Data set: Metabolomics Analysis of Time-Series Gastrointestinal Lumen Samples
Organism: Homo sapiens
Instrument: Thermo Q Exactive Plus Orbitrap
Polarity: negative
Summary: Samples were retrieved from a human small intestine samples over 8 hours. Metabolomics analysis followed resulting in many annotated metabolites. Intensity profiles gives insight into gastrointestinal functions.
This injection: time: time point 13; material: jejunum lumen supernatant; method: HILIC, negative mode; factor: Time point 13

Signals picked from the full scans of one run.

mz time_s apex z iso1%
132.866 820 2.0e5 - -
116.927 820 6.1e5 - -
61.987 820 2.0e5 - -
92.926 820 4.6e5 - -
162.838 821 4.5e5 - -
61.987 822 2.0e5 - -
65.013 822 1.5e5 - -
94.924 822 3.0e5 - -
448.306 823 1.7e5 1 29
132.866 823 2.0e5 - -
162.838 823 4.1e5 - -
104.953 823 1.1e5 - -
116.927 824 6.4e5 - -
448.306 824 2.4e5 1 31
255.821 824 2.0e5 - -
257.818 824 1.7e5 - -
464.300 824 1.2e5 1 25
94.924 825 3.4e5 - -
65.013 825 1.4e5 - -
116.927 826 6.9e5 - -
61.987 826 2.2e5 - -
91.002 827 7.6e5 - -
94.924 827 2.9e5 - -
61.987 827 2.3e5 - -
116.927 827 7.0e5 - -
61.987 828 2.3e5 - -
91.002 828 7.8e5 - -
94.924 829 3.1e5 - -
61.987 829 2.1e5 - -
92.926 829 4.5e5 - -
65.013 829 1.5e5 - -
448.306 830 1.7e5 1 30
161.044 830 1.6e5 - -
116.927 831 7.6e5 - -
94.924 831 3.2e5 - -
92.926 832 4.9e5 - -
65.013 832 1.3e5 - -
61.987 832 2.5e5 - -
160.841 833 2.7e5 - -
102.955 833 3.2e5 - -
61.987 833 2.4e5 - -
65.013 833 1.6e5 - -
112.984 835 7.5e5 - -
100.932 835 4.0e5 - -
132.866 835 2.0e5 - -
94.923 835 3.5e5 - -
112.984 836 7.2e5 - -
65.013 836 1.8e5 - -
162.838 836 2.2e5 - -
94.923 836 3.3e5 - -
119.945 836 1.2e5 - -
94.923 837 3.5e5 - -
61.987 837 2.4e5 - -
162.838 837 2.1e5 - -
65.013 837 1.4e5 - -
115.919 838 3.4e5 - -
61.987 839 2.5e5 - -
102.955 839 3.3e5 - -
65.013 839 1.6e5 - -
102.955 840 3.1e5 - -
144.922 840 1.7e5 - -
65.013 842 1.4e5 - -
94.924 842 3.6e5 - -
92.926 843 5.1e5 - -
132.866 843 1.8e5 - -
65.013 843 1.6e5 - -
144.922 843 1.9e5 - -
65.013 845 1.6e5 - -
132.866 845 1.7e5 - -
197.807 845 1.2e5 - -
94.924 845 3.7e5 - -
65.013 846 1.6e5 - -
65.013 847 2.0e5 - -
94.924 847 3.9e5 - -
61.987 848 2.9e5 - -
100.932 848 7.0e5 - -
92.926 848 5.7e5 - -
94.923 848 4.0e5 - -
117.927 848 1.2e5 - -
140.985 848 9.3e4 - -
144.922 848 2.2e5 - -
115.919 849 4.2e5 - -
61.987 849 2.8e5 - -
61.987 849 3.0e5 - -
92.926 850 5.7e5 - -
138.018 850 1.0e5 - -
119.945 850 1.4e5 - -
61.987 851 3.2e5 - -
144.922 851 2.3e5 - -
101.932 852 9.5e4 - -
160.934 852 1.5e5 - -
61.987 852 3.1e5 - -
92.926 853 6.4e5 - -
101.932 854 1.1e5 - -
94.924 854 4.2e5 - -
61.987 855 3.2e5 - -
132.866 855 1.5e5 - -
119.945 856 1.5e5 - -
101.932 856 1.2e5 - -
160.934 856 1.6e5 - -
160.934 857 1.6e5 - -
138.018 858 1.0e5 - -
94.924 858 4.4e5 - -
65.013 858 3.1e5 1 4
101.932 859 1.3e5 - -
92.926 859 6.5e5 - -
61.987 859 3.4e5 - -
119.945 860 1.4e5 - -
65.013 860 2.3e5 - -
101.932 861 1.4e5 - -
132.866 861 1.4e5 - -
92.926 862 6.3e5 - -
94.924 862 4.2e5 - -
134.893 862 1.8e5 - -
101.932 862 1.5e5 - -
61.987 863 3.7e5 - -
89.023 863 3.1e5 1 4
94.924 863 4.1e5 - -
132.866 863 1.4e5 - -
134.893 864 1.9e5 - -
144.922 864 4.0e5 - -
94.924 864 4.1e5 - -
102.955 864 2.1e5 - -
132.866 864 1.4e5 - -
134.893 864 1.9e5 - -
92.926 865 6.2e5 - -
94.924 866 4.1e5 - -
134.893 866 1.8e5 - -
138.018 866 1.1e5 - -
65.013 866 3.2e5 - -
92.926 867 6.3e5 - -
94.924 867 4.2e5 - -
61.987 867 3.7e5 - -
134.893 867 2.3e5 - -
92.926 867 6.2e5 - -
94.924 868 4.3e5 - -
61.987 868 3.7e5 - -
89.023 868 2.8e5 - -
89.023 869 3.3e5 - -
132.866 870 1.3e5 - -
82.953 870 1.0e5 - -
92.926 870 6.3e5 - -
102.955 870 1.7e5 - -
84.008 870 1.1e5 - -
134.893 870 2.5e5 - -
132.866 871 1.2e5 - -
138.018 871 1.1e5 - -
98.938 872 9.8e4 - -
61.987 872 3.5e5 - -
101.932 872 2.5e5 - -
102.955 872 1.6e5 - -
94.924 873 3.9e5 - -
117.927 873 1.7e5 - -
132.866 873 1.2e5 - -
61.987 874 3.6e5 - -
132.866 874 1.1e5 - -
134.893 874 2.8e5 - -
92.926 875 6.1e5 - -
140.985 875 1.2e5 - -
96.959 875 1.1e5 - -
138.018 875 1.1e5 - -
144.922 875 6.5e5 - -
84.008 875 1.5e5 - -
98.938 875 1.1e5 - -
102.955 876 1.4e5 - -
94.924 876 4.1e5 - -
101.932 876 2.8e5 - -
134.893 876 2.8e5 - -
84.008 876 1.4e5 - -
61.987 877 3.2e5 - -
116.919 877 1.7e5 - -
132.866 877 1.2e5 - -
98.938 877 1.1e5 - -
61.987 877 3.2e5 - -
94.924 877 4.0e5 - -
89.023 878 3.4e5 - -
160.934 879 1.9e5 - -
102.955 879 1.4e5 - -
84.008 879 1.5e5 - -
134.893 879 2.9e5 - -
116.024 880 1.0e5 1 9
84.008 880 2.2e5 - -
96.959 880 1.4e5 - -
102.955 880 1.3e5 - -
134.893 881 3.3e5 - -
94.924 881 4.0e5 - -
84.008 881 1.7e5 1 5
116.919 882 1.6e5 - -
98.938 882 1.4e5 - -
92.926 883 6.1e5 - -
94.924 883 4.0e5 - -
140.985 883 1.1e5 - -
138.018 883 1.1e5 - -
89.023 883 3.6e5 - -
61.987 883 3.4e5 - -
134.893 883 3.3e5 - -
102.955 883 1.3e5 - -
160.934 884 1.7e5 - -
132.866 884 1.1e5 - -
94.924 884 4.0e5 - -
61.987 885 3.6e5 - -
138.018 885 1.0e5 - -
84.008 885 1.6e5 - -
65.013 886 3.0e5 - -
96.959 886 1.0e5 - -
117.927 886 1.6e5 - -
132.866 886 1.2e5 - -
94.924 887 3.8e5 - -
98.938 887 1.4e5 - -
102.955 887 1.3e5 - -
134.893 887 3.5e5 - -
84.008 887 1.5e5 - -
145.922 887 1.0e5 - -
160.934 888 1.7e5 - -
98.938 888 1.5e5 - -
102.955 888 1.2e5 - -
84.008 888 1.3e5 - -
61.987 889 3.7e5 - -
94.924 889 3.8e5 - -
84.008 889 1.9e5 - -
99.924 889 9.6e4 - -
132.866 889 1.1e5 - -
84.008 890 2.1e5 - -
84.008 890 2.3e5 - -
61.987 891 3.7e5 - -
96.959 891 1.3e5 - -
84.008 891 1.9e5 - -
102.930 891 9.8e4 - -
134.893 892 3.6e5 - -
84.008 892 1.7e5 1 5
92.926 892 5.4e5 - -
94.924 892 3.8e5 - -
134.893 892 3.5e5 - -
112.984 893 4.8e5 - -
132.866 893 1.2e5 - -
102.955 893 1.2e5 - -
134.893 894 3.5e5 - -
102.955 894 1.1e5 - -
98.938 895 1.6e5 - -
75.007 895 9.4e4 - -
84.008 895 1.6e5 - -
92.926 895 5.7e5 - -
134.893 895 3.7e5 - -
153.867 895 1.5e5 - -
119.945 895 1.4e5 - -
117.927 896 1.6e5 - -
102.955 896 1.1e5 - -
116.919 896 2.2e5 - -
92.926 896 5.5e5 - -
89.023 896 3.6e5 - -
134.893 897 3.8e5 - -
94.924 898 3.7e5 - -
117.927 898 1.4e5 - -
132.866 898 1.2e5 - -
89.023 898 3.3e5 - -
61.987 898 4.0e5 - -
134.893 898 3.4e5 - -
75.007 899 9.2e4 - -
